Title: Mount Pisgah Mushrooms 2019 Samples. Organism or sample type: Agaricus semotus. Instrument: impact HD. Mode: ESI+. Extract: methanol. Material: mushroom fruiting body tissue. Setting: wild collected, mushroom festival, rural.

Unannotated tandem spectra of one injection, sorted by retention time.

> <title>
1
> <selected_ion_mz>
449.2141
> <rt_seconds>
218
m/z	Relative
110.0435	23
156.0544	23
187.0909	15
200.0995	17
214.1164	61
259.1171	51
272.1260	60
273.1322	23
300.1596	21
305.1047	35
345.1590	100
346.1635	30
406.2999	22
449.2132	98

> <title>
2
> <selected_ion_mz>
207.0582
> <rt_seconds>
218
m/z	Relative
65.0044	19
77.0063	9
92.0199	66
93.0259	7
94.0126	5
94.0359	20
95.0198	6
105.0163	10
106.0376	10
120.0181	100
121.0250	26
122.0338	11
161.0489	28
207.0585	5

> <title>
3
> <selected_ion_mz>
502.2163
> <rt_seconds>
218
m/z	Relative
136.0609	24
184.0531	42
210.0844	32
217.1034	26
238.0816	100
239.0859	33
253.1177	26
265.1154	30
326.2114	19
344.2234	37
374.2338	51
379.1443	35
483.1990	19
499.2971	23

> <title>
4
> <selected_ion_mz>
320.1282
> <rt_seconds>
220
m/z	Relative
115.0271	59
116.0303	8
142.0411	57
143.0485	63
144.0562	66
145.0612	10
154.0424	12
155.0393	8
156.0536	8
169.0546	13
171.0703	100
172.0775	58
216.0716	9
318.2320	9

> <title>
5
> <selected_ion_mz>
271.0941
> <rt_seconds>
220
m/z	Relative
105.0069	22
119.0340	15
120.0179	35
122.0338	100
132.0308	22
149.0476	49
150.0316	21
151.0406	15
167.0386	30
185.0515	15
195.0366	41
225.0484	32
243.0613	61
244.0637	14

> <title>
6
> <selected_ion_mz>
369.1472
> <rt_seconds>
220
m/z	Relative
115.0117	49
123.0540	14
134.0457	13
135.0542	89
183.0715	14
189.0708	38
210.0850	23
217.0672	100
218.0715	13
238.0818	49
239.0889	15
244.1385	40
249.0959	13
367.2512	18

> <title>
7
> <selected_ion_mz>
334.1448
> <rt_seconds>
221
m/z	Relative
143.0487	5
156.0577	6
157.0623	9
158.0625	7
169.0546	6
183.0715	43
184.0786	34
185.0864	21
186.0592	6
186.0931	5
229.0805	7
230.0885	100
231.0922	15
334.1446	29

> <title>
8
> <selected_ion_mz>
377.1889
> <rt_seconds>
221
m/z	Relative
87.0126	3
172.0640	4
172.0907	4
186.0834	9
187.0909	80
188.0949	13
200.0998	53
201.1068	24
214.1169	15
228.1331	11
271.1170	4
273.1334	100
274.1379	21
377.1892	35

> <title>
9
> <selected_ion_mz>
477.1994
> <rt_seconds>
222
m/z	Relative
199.0919	3
209.0892	6
328.1216	100
329.1252	23
330.1281	3
347.2120	6
354.1261	38
355.1305	11
360.1136	20
361.1169	4
477.1987	16

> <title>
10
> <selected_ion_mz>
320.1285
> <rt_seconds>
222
m/z	Relative
105.0409	6
106.0368	6
115.0264	22
130.0395	5
142.0403	19
143.0487	16
144.0565	21
154.0435	5
171.0701	28
172.0779	21
173.0826	7
302.1062	14
304.2180	5
318.2316	100

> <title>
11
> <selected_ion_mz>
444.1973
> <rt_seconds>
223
m/z	Relative
175.0895	6
220.0695	10
221.0774	9
222.0851	19
223.0713	9
237.0959	6
238.1055	100
239.1089	18
251.1141	57
252.1191	15
265.1306	26
279.1484	17
323.1402	8
444.1985	15

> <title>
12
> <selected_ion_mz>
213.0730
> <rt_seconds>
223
m/z	Relative
77.0058	31
89.0085	44
95.0187	33
105.0049	100
128.0363	17
135.0204	90
152.0415	18
153.0465	15
155.0630	70
165.0490	26
166.0520	12
167.0631	30
171.0969	14
213.0719	11

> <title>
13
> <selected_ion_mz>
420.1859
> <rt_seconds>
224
m/z	Relative
166.0647	4
187.1030	8
207.0862	3
213.1211	100
214.1241	16
227.1379	13
244.1051	21
245.1084	3
271.1311	5
272.1377	8
316.1317	3
420.1857	28

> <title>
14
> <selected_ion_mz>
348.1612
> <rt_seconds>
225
m/z	Relative
155.0505	16
156.0576	11
168.0589	6
171.0717	7
172.0789	7
183.0713	4
185.0841	4
197.0881	6
198.0955	8
199.1042	26
200.1113	23
244.1054	100
245.1078	19
348.1610	24

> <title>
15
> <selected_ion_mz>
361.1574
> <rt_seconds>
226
m/z	Relative
94.0353	34
105.0053	100
119.0340	32
122.0340	11
186.0946	10
210.0843	34
211.0710	9
211.0908	14
213.0842	16
222.0854	14
223.0931	11
239.0899	16
240.0973	66
241.1007	11

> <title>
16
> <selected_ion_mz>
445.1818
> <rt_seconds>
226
m/z	Relative
106.0367	4
131.0349	4
132.0431	5
178.0534	26
179.0577	4
209.0888	7
210.0767	3
222.0609	5
236.1026	6
253.0938	4
282.1108	100
283.1145	20
298.1559	3
345.1569	3

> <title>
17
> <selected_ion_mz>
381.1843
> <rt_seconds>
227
m/z	Relative
120.0402	9
132.0432	12
178.0539	51
209.0890	10
224.1008	11
236.1029	10
238.0819	26
239.0915	13
251.0643	9
254.1587	11
282.1105	100
283.1147	15
361.2758	37
379.2886	14

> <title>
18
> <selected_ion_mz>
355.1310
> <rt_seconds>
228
m/z	Relative
89.0075	21
92.0195	75
94.0354	100
106.0379	26
120.0180	72
122.0338	69
123.0416	65
131.0346	47
135.0303	23
145.0524	30
173.0498	32
203.0632	33
219.0604	42
353.2209	71

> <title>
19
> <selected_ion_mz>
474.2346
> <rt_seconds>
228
m/z	Relative
89.0081	7
94.0353	14
135.0306	30
168.0592	8
195.0728	10
198.0724	7
225.0855	100
226.0887	9
239.0897	70
240.0924	7
257.0782	8
328.1217	50
354.1263	13
360.1129	8

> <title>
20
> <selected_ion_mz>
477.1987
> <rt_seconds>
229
m/z	Relative
94.0353	17
121.0257	12
135.0305	28
195.0720	12
224.0773	12
225.0854	100
226.0884	16
239.0895	67
240.0928	12
328.1222	47
329.1258	12
354.1260	11
356.1316	9
477.1967	28

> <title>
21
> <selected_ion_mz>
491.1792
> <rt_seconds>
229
m/z	Relative
89.0081	10
135.0307	39
168.0592	8
212.0532	11
225.0853	24
239.0659	100
240.0690	17
252.0623	11
253.0699	49
271.0572	9
328.1216	36
329.1251	8
354.1260	8
491.1792	27

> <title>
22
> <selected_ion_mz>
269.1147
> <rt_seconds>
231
m/z	Relative
92.0195	66
93.0267	33
94.0353	59
120.0177	64
120.0414	49
121.0260	100
122.0327	35
136.0366	29
150.0685	24
186.0940	24
224.1023	27
225.0859	23
251.1021	38
269.1155	78

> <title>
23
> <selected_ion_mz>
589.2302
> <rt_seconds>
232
m/z	Relative
135.0303	33
223.0698	20
238.0811	24
324.1115	100
325.1146	19
341.1307	28
350.1158	28
351.1212	17
355.1333	12
356.1032	20
442.1698	17
468.1742	79
469.1771	28
589.2297	43

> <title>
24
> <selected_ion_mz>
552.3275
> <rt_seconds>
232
m/z	Relative
86.0657	3
104.0786	25
124.9737	3
184.0533	100
185.0569	6
534.3171	7
552.3280	14

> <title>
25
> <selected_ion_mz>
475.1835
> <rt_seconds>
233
m/z	Relative
328.1217	100
329.1248	22
354.1261	32
355.1304	10
360.1131	16
361.1160	4
475.1836	16

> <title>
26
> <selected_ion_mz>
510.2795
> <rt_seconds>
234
m/z	Relative
149.1098	14
154.9874	24
155.0839	14
184.0535	100
229.1272	73
238.1646	16
259.1906	16
269.1612	53
277.2029	36
351.2440	57
352.1428	16
369.2539	18
392.1760	25
474.2546	14

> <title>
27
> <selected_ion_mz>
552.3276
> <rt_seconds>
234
m/z	Relative
104.0785	28
124.9735	3
184.0533	100
185.0569	7
258.0968	3
452.2349	5
534.3166	11
535.3203	3
552.3274	13

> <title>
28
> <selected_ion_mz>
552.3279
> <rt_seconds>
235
m/z	Relative
86.0654	3
104.0785	27
124.9743	4
184.0532	100
185.0566	6
412.2030	4
534.3171	8
552.3267	13

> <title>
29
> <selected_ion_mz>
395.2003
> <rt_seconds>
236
m/z	Relative
131.0353	5
132.0433	8
178.0533	40
179.0578	4
209.0901	8
236.1032	6
282.1107	100
283.1144	19
292.1671	3
296.1279	4
370.2301	5
393.2677	3

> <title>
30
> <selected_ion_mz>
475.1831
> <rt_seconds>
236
m/z	Relative
135.0309	10
187.0906	6
223.0708	11
225.0859	15
239.0900	15
291.1477	6
328.1217	100
329.1249	20
354.1259	38
355.1310	11
360.1129	19
373.1448	27
374.1479	7
475.1835	15

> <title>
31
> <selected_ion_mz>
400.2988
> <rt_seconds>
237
m/z	Relative
98.0311	8
124.0493	5
133.0750	4
151.0885	8
168.1159	7
214.1625	11
235.0941	8
236.1485	23
255.1592	4
272.1724	100
273.1755	13
340.1348	5
397.2393	6
398.2441	14

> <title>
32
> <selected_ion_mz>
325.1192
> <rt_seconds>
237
m/z	Relative
92.0196	16
94.0348	12
118.0255	87
119.0322	26
120.0180	14
134.0588	17
159.0559	18
168.0604	12
194.0670	14
195.0735	46
212.1252	26
222.0859	100
223.0888	26
238.1439	41

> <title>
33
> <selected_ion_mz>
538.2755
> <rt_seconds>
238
m/z	Relative
88.0088	7
98.9547	9
121.0752	6
154.9878	10
172.9998	17
184.0533	100
243.1945	7
261.2076	25
287.1635	13
335.2478	49
336.2508	12
348.2457	7
353.2594	15
465.3069	11

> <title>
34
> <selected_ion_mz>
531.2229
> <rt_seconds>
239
m/z	Relative
135.0306	25
238.0818	29
266.1026	100
267.1062	19
292.1068	26
293.1135	18
298.0949	17
341.1302	27
354.1257	15
355.1337	15
384.1624	20
410.1664	88
411.1706	27
531.2232	30

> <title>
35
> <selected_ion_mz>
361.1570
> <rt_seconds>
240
m/z	Relative
94.0358	15
107.0320	19
120.0180	8
135.0302	13
136.0386	8
170.0627	11
195.0719	48
216.0715	18
223.0697	68
224.0735	13
238.0821	26
239.0893	100
240.0934	19
320.1273	13

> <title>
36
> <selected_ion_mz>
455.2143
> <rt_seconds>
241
m/z	Relative
135.0305	31
202.0791	15
209.0882	64
210.0866	17
223.0696	90
236.0902	41
237.0738	50
238.0816	39
252.1096	100
253.1153	20
308.1519	40
309.1480	70
337.1425	31
455.2144	24

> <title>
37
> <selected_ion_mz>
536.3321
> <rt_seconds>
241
m/z	Relative
86.0655	3
104.0785	16
124.9739	5
184.0533	100
185.0566	6
335.2479	6
518.3217	7
536.3322	13

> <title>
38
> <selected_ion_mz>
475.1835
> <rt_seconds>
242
m/z	Relative
135.0303	41
168.0587	11
196.0562	11
223.0697	100
224.0732	16
225.0836	12
237.0737	43
326.1075	12
328.1219	53
329.1248	14
335.2475	14
354.1262	13
459.3063	18
475.1838	21

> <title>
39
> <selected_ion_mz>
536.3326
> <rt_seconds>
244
m/z	Relative
86.0656	3
104.0785	23
124.9738	5
184.0533	100
185.0565	6
258.0956	3
335.2480	8
518.3213	19
519.3248	5
536.3325	12

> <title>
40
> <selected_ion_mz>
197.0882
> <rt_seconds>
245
m/z	Relative
65.0050	5
91.0243	22
92.0193	39
93.0272	66
94.0343	11
119.0337	100
120.0363	7
152.0389	4
153.0472	5
170.0752	6
180.0606	19
182.0630	6
195.0731	17
197.0884	96

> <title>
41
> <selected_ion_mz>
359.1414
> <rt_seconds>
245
m/z	Relative
77.0063	3
92.0195	4
105.0051	100
106.0084	7
117.0174	4
119.0334	3
122.0334	4
182.0638	4
183.0715	12
210.0840	19
211.0697	11
238.0818	37
239.0887	34
240.0941	6

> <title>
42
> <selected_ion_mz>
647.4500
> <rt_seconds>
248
m/z	Relative
317.1980	16
318.2010	3
335.2094	100
336.2127	20

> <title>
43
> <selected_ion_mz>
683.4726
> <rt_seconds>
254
m/z	Relative
184.0538	4
239.0924	4
335.2097	9
336.2130	5
351.2039	12
353.2214	100
354.2242	21
356.1295	4
367.2384	13
368.2389	6
369.1914	4
622.0292	4

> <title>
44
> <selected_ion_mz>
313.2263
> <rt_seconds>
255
m/z	Relative
81.0390	7
89.0085	9
93.0386	7
95.0555	8
109.0738	7
135.0924	10
147.0938	6
180.0606	50
181.0657	16
208.0593	6
209.0658	23
210.0731	100
211.0778	14
237.0978	9

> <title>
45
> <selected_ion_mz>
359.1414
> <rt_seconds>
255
m/z	Relative
107.0321	23
119.0103	4
120.0175	13
122.0334	4
134.0225	6
135.0304	14
136.0381	7
195.0721	19
210.0847	8
223.0698	45
224.0732	7
238.0817	27
239.0896	100
240.0927	16

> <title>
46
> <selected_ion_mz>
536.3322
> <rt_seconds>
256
m/z	Relative
86.0654	3
104.0785	24
124.9739	4
184.0533	100
185.0565	6
518.3217	8
534.3158	4
536.3326	17

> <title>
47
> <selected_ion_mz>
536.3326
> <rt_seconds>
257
m/z	Relative
86.0657	3
104.0784	24
124.9739	4
184.0532	100
185.0566	6
518.3212	7
534.3175	4
536.3317	15

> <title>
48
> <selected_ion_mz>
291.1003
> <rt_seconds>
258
m/z	Relative
88.0443	15
91.0242	7
93.0398	7
103.0252	32
105.0418	5
130.0397	100
131.0253	5
131.0449	12
151.0894	6
158.0368	13
186.0584	14
187.0656	5
242.2325	75
243.2363	10

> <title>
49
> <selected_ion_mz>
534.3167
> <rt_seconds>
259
m/z	Relative
86.0659	4
104.0785	23
124.9743	4
184.0532	100
185.0565	4
258.0956	4
518.3215	5
534.3177	5

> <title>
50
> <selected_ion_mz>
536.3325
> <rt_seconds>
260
m/z	Relative
86.0657	4
104.0786	24
124.9737	4
184.0533	100
185.0561	6
520.3365	4
534.3164	15
536.3314	7

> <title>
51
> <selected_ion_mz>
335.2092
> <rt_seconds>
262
m/z	Relative
167.0514	21
168.0590	33
169.0621	4
180.0607	88
181.0653	13
182.0754	18
183.0787	3
192.0613	9
210.0738	20
211.0754	3
317.1970	7
333.1922	5
335.2089	100

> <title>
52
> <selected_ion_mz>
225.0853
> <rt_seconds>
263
m/z	Relative
66.0135	9
77.0064	7
91.0237	7
92.0196	56
93.0273	34
94.0111	23
94.0348	21
95.0173	7
104.0211	9
106.0364	7
120.0183	69
121.0255	100
122.0319	14
225.0855	76

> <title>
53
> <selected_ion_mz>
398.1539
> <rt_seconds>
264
m/z	Relative
232.0710	5
233.0785	6
251.0902	100
252.0935	16
259.0832	7
260.0906	9
277.0949	28
278.0996	8
283.0824	12
398.1534	8

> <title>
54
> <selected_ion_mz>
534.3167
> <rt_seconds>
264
m/z	Relative
86.0651	4
104.0786	26
124.9740	6
184.0533	100
185.0566	6
258.0963	5
351.2428	5
518.3212	4
534.3155	14

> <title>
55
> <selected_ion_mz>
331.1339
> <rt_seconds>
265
m/z	Relative
92.0193	7
121.0256	8
165.0481	25
166.0559	100
167.0602	15
192.0613	11
193.0687	16
198.0486	12
210.0736	22
313.1223	52
314.1254	11
328.1337	8
329.1373	54
331.1344	8

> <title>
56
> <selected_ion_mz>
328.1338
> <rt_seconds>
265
m/z	Relative
92.0196	1
104.0209	2
165.0484	3
166.0563	9
192.0607	1
193.0690	2
195.0725	10
196.0761	2
198.0495	1
207.0736	2
210.0735	2
298.1223	5
313.1226	4
328.1341	100

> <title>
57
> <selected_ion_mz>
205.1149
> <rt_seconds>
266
m/z	Relative
66.0123	8
77.0071	6
92.0194	27
93.0274	21
94.0115	16
94.0354	14
105.0171	4
120.0180	52
121.0258	100
122.0306	9
161.0483	17
162.0551	4
205.1152	52

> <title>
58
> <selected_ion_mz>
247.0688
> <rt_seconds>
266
m/z	Relative
79.0219	6
91.0233	3
106.0369	21
134.0350	100
135.0408	7
162.0329	10
203.0917	3

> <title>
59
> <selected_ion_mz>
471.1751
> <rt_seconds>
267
m/z	Relative
145.0227	5
177.9971	4
197.0885	4
225.0852	11
247.0691	100
248.0721	18
265.0808	19
266.0841	4

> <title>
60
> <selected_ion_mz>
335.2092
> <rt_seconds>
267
m/z	Relative
130.0391	1
172.0547	1
180.0605	2
181.0645	2
182.0707	2
198.0603	3
225.0892	3
230.0886	10
231.0922	2
304.0272	2
309.1491	1
317.1997	5
333.1933	14
335.2092	100

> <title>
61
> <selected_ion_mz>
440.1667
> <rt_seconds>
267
m/z	Relative
119.0340	12
237.0753	8
237.0988	18
238.1048	62
275.0922	40
276.0951	10
293.1036	100
294.1072	18
301.0970	19
307.0867	8
319.1080	31
320.1124	11
325.0949	14
440.1669	18

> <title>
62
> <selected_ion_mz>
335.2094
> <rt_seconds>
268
m/z	Relative
149.0715	2
167.0592	1
180.0581	2
181.0649	3
182.0699	2
183.0739	2
187.0916	1
225.0886	2
230.0888	6
231.0916	2
317.1985	5
318.2015	2
333.1931	13
335.2093	100

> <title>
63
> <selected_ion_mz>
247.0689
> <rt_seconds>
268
m/z	Relative
91.0236	20
103.0262	43
106.0369	24
117.0290	23
118.0383	100
120.0185	15
130.0417	15
131.0237	46
134.0342	89
162.0341	21
202.0589	14
203.0646	16
220.0938	20
230.0814	30

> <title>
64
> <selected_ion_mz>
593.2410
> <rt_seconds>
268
m/z	Relative
135.0304	39
223.0702	19
238.0818	41
328.1216	100
329.1246	23
341.1306	61
342.1333	16
354.1261	52
355.1328	50
360.1133	17
446.1804	17
472.1841	82
473.1877	29
593.2407	50

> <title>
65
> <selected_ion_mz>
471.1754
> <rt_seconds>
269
m/z	Relative
140.0444	17
156.0194	18
194.9838	26
223.0700	28
225.0855	65
247.0694	36
285.2288	100
286.2309	19
373.2297	29
391.2381	50
429.1956	27
468.3389	33
469.2932	40
469.3375	25

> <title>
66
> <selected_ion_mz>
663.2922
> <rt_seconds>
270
m/z	Relative
154.9877	21
172.9994	4
211.0191	3
229.0306	7
234.9612	5
247.0419	4
290.9902	3
335.2092	4
337.2638	100
338.2674	24
339.2701	3
351.1831	5

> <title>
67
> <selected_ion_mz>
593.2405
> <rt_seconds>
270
m/z	Relative
135.0301	47
223.0695	55
237.0742	43
238.0823	51
328.1218	100
329.1252	20
341.1307	74
354.1261	49
355.1324	46
443.1682	20
472.1849	90
473.1890	31
491.2045	20
593.2399	57

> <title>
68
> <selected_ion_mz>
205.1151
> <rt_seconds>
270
m/z	Relative
66.0122	8
77.0073	12
92.0199	21
93.0278	23
94.0104	17
94.0359	23
105.0169	5
120.0175	56
121.0254	100
122.0307	11
132.0559	6
148.0501	6
161.0492	12
205.1156	46

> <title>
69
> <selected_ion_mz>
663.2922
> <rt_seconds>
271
m/z	Relative
98.9548	4
154.9877	21
173.0004	4
211.0190	4
229.0305	6
234.9610	5
247.0425	4
290.9909	4
335.2095	8
337.2639	100
338.2675	24
339.2695	3
351.1793	11
369.1869	7

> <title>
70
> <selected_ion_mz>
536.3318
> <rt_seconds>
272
m/z	Relative
86.0654	4
104.0786	22
124.9735	6
184.0533	100
185.0565	6
536.3324	15

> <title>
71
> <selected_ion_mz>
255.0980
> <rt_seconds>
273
m/z	Relative
65.0045	26
92.0192	100
93.0231	10
105.0410	13
117.0176	8
119.0593	16
120.0180	92
136.0511	14
145.0778	11
159.0942	19
177.1058	14
191.1252	16
195.0724	27
223.0694	30

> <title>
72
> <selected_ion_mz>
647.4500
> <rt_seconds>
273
m/z	Relative
333.1937	15
334.1959	3
335.2095	100
336.2128	20
337.2242	23
338.2280	3

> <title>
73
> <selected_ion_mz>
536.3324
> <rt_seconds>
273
m/z	Relative
86.0648	4
104.0783	10
105.0417	19
118.0588	4
119.0589	19
122.0700	12
124.9745	6
135.0554	8
184.0533	100
185.0568	7
225.0859	4
282.1119	6
536.3320	10

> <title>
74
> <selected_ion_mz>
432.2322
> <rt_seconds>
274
m/z	Relative
91.0248	4
105.0414	6
107.0575	26
111.0166	5
119.0587	100
120.0621	9
129.0294	6
135.0557	68
136.0588	6
147.0417	4
289.1088	15
315.1125	8

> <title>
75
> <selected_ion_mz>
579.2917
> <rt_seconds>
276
m/z	Relative
81.0380	6
95.0558	9
98.9550	17
109.0735	8
123.0900	5
154.9875	100
161.1105	5
184.0531	5
245.2107	11
263.2233	26
264.2264	5
317.0528	9
337.2636	41
338.2677	10

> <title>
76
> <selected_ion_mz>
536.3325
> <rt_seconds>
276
m/z	Relative
86.0655	3
104.0786	36
124.9746	7
184.0532	100
185.0571	5
225.0853	13
258.0991	5
335.2072	3
518.3209	4
536.3320	16

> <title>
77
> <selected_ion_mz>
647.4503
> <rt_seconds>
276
m/z	Relative
279.2188	4
295.2151	4
297.2301	3
331.1779	5
335.2096	100
336.2130	19
337.2246	24
338.2280	3

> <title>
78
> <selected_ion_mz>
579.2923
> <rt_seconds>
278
m/z	Relative
95.0562	8
98.9551	15
109.0732	8
121.0752	5
123.0903	7
133.0762	5
154.9875	100
161.1102	4
163.1251	5
245.2105	12
263.2224	24
317.0525	9
337.2635	44
338.2670	10

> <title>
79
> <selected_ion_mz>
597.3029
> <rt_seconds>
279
m/z	Relative
81.0384	3
95.0559	5
98.9549	7
109.0735	4
154.9876	16
172.9998	5
261.0226	5
263.2228	7
335.0643	4
337.2639	100
338.2672	23

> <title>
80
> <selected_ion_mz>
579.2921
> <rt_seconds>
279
m/z	Relative
81.0380	7
95.0566	9
98.9553	17
109.0731	8
154.9874	100
184.0529	6
245.2115	12
263.2230	24
317.0535	7
335.2080	14
337.2637	51
338.2681	10
473.1923	18
577.3878	6

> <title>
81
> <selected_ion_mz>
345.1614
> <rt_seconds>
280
m/z	Relative
92.0195	11
94.0354	6
118.0255	3
119.0337	17
120.0413	11
195.0725	34
196.0764	6
210.0842	3
211.0922	8
222.0856	29
223.0933	100
224.0988	24

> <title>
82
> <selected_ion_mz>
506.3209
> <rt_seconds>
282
m/z	Relative
86.0654	5
104.0786	25
124.9736	6
184.0533	100
185.0567	6
323.2469	3
488.3103	4
506.3214	13

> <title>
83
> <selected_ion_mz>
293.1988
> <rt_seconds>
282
m/z	Relative
81.0382	5
95.0560	6
107.0573	6
109.0368	10
121.0749	7
122.0460	5
123.0538	6
135.0555	22
137.0716	6
149.0723	8
151.0886	100
152.0921	10
275.1869	8
293.1983	46

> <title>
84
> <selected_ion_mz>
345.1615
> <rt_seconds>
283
m/z	Relative
92.0189	11
94.0347	6
119.0332	17
120.0414	14
144.0202	11
168.0586	8
195.0725	32
196.0759	6
210.0816	8
211.0923	8
222.0860	29
223.0931	100
224.0993	19
240.0956	5

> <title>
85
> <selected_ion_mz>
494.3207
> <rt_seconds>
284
m/z	Relative
86.0657	5
104.0785	24
124.9737	6
184.0534	100
185.0566	6
311.2472	4
476.3094	4
494.3208	14

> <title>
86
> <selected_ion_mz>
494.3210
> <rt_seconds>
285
m/z	Relative
86.0654	5
104.0786	24
124.9739	7
184.0534	100
185.0574	5
311.2470	4
476.3101	4
494.3211	13

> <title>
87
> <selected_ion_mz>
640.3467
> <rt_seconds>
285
m/z	Relative
122.0334	9
140.0463	11
152.0481	7
170.0602	9
188.0723	50
206.0847	10
220.0197	11
294.0628	8
333.1932	9
337.2641	100
338.2678	24
538.2910	16
556.3016	37
557.3048	12

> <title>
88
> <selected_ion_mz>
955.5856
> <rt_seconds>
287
m/z	Relative
184.0533	9
337.2643	100
338.2678	23
339.2714	3
478.2883	14
479.2920	4
520.3370	6

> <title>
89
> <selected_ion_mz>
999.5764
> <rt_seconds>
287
m/z	Relative
184.0534	100
185.0568	6
337.2645	20
338.2673	4
478.2885	3
520.3373	80
521.3406	23
522.3433	4
542.3193	3

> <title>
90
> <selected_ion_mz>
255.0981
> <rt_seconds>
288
m/z	Relative
95.0193	8
106.0369	5
119.0337	10
120.0176	5
122.0338	100
123.0366	9
145.0153	5
150.0320	17
151.0370	4
163.0287	4
194.0650	4
195.0723	23
223.0693	16
239.0663	3

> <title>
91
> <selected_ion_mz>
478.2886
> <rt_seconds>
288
m/z	Relative
86.0654	5
95.0561	8
104.0785	28
109.0729	5
123.0906	5
124.9742	5
184.0533	100
263.2254	6
282.1100	7
299.2458	6
306.2681	8
337.2638	95
338.2666	21
464.3129	4
